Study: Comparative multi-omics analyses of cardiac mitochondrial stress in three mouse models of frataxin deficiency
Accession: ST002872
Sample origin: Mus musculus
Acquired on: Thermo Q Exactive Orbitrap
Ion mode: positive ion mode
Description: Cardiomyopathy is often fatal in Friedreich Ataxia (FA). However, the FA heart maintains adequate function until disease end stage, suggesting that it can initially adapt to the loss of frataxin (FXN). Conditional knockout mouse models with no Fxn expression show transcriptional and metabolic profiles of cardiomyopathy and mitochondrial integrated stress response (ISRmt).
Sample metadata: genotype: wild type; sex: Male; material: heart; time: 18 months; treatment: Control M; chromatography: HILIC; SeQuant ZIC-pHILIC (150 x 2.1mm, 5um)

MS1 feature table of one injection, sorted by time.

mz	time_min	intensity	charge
150.058	10.97	7.4e4	-
215.139	10.97	6.8e4	-
473.119	10.97	6.5e4	-
142.061	10.97	5.8e4	-
200.008	10.97	5.6e4	-
332.146	10.97	5.4e4	-
154.061	10.97	5.3e4	-
231.065	10.97	5.1e4	-
244.166	10.97	4.9e4	-
218.150	10.97	4.0e4	-
123.092	10.97	3.5e4	-
176.094	10.99	3.3e5	-
198.011	10.99	1.8e5	-
141.066	10.99	1.7e5	-
159.069	10.99	1.3e5	-
637.136	10.99	1.2e5	-
495.067	10.99	7.1e4	-
211.097	10.99	6.2e4	-
391.158	10.99	5.9e4	-
84.057	10.99	5.6e4	-
210.112	10.99	3.8e4	-
124.087	11.01	3.8e5	-
115.087	11.01	2.9e5	-
563.127	11.01	1.9e5	-
133.097	11.01	1.8e5	-
688.115	11.01	1.6e5	-
88.039	11.01	1.5e5	-
160.073	11.01	1.3e5	-
164.092	11.01	1.3e5	-
262.142	11.01	1.3e5	-
130.098	11.01	1.2e5	-
158.093	11.01	1.1e5	-
213.051	11.01	9.4e4	-
97.027	11.01	8.7e4	-
122.085	11.01	8.1e4	-
881.188	11.01	7.4e4	-
116.107	11.01	6.1e4	-
82.048	11.01	5.7e4	-
275.160	11.01	5.5e4	-
491.060	11.01	4.9e4	-
117.074	11.01	4.7e4	-
136.039	11.01	4.4e4	-
140.045	11.01	4.3e4	-
351.198	11.03	4.0e5	-
114.055	11.03	2.2e5	-
252.108	11.03	2.0e5	-
387.191	11.03	8.3e4	-
136.056	11.03	5.8e4	-
172.170	11.03	5.5e4	-
180.102	11.03	4.5e4	-
541.148	11.05	9.8e4	-
669.140	11.05	8.3e4	-
166.097	11.05	6.0e4	-
545.148	11.05	5.8e4	-
820.147	11.05	5.5e4	-
760.219	11.05	5.3e4	-
392.034	11.05	5.3e4	-
207.078	11.05	4.1e4	-
295.114	11.05	3.4e4	-
176.111	11.07	3.8e5	-
204.087	11.07	1.6e5	-
283.042	11.07	1.2e5	-
333.570	11.07	1.1e5	-
98.984	11.07	7.0e4	-
199.039	11.07	6.9e4	-
185.092	11.07	6.4e4	-
146.118	11.07	6.1e4	-
181.097	11.07	4.6e4	-
523.166	11.09	2.1e5	-
97.028	11.09	1.4e5	-
371.056	11.09	1.1e5	-
74.012	11.09	8.9e4	-
304.175	11.09	8.4e4	-
472.180	11.09	7.0e4	-
458.172	11.09	6.6e4	-
178.086	11.09	5.3e4	-
649.104	11.09	5.1e4	-
108.081	11.09	4.7e4	-
74.013	11.11	2.6e5	-
717.116	11.11	1.8e5	-
87.016	11.11	1.3e5	-
77.236	11.11	7.8e4	-
74.125	11.11	5.4e4	-
202.108	11.11	5.0e4	-
133.076	11.11	4.5e4	-
89.115	11.11	4.4e4	-
98.984	11.13	1.2e5	-
184.058	11.13	1.1e5	-
411.066	11.13	7.0e4	-
134.071	11.13	5.1e4	-
733.080	11.13	5.1e4	-
430.061	11.13	4.3e4	-
359.168	11.15	2.2e5	-
140.011	11.15	1.7e5	-
635.138	11.15	1.7e5	1
184.087	11.15	1.5e5	-
878.200	11.15	1.5e5	-
220.081	11.15	1.2e5	-
137.059	11.15	7.3e4	-
184.139	11.15	5.5e4	-
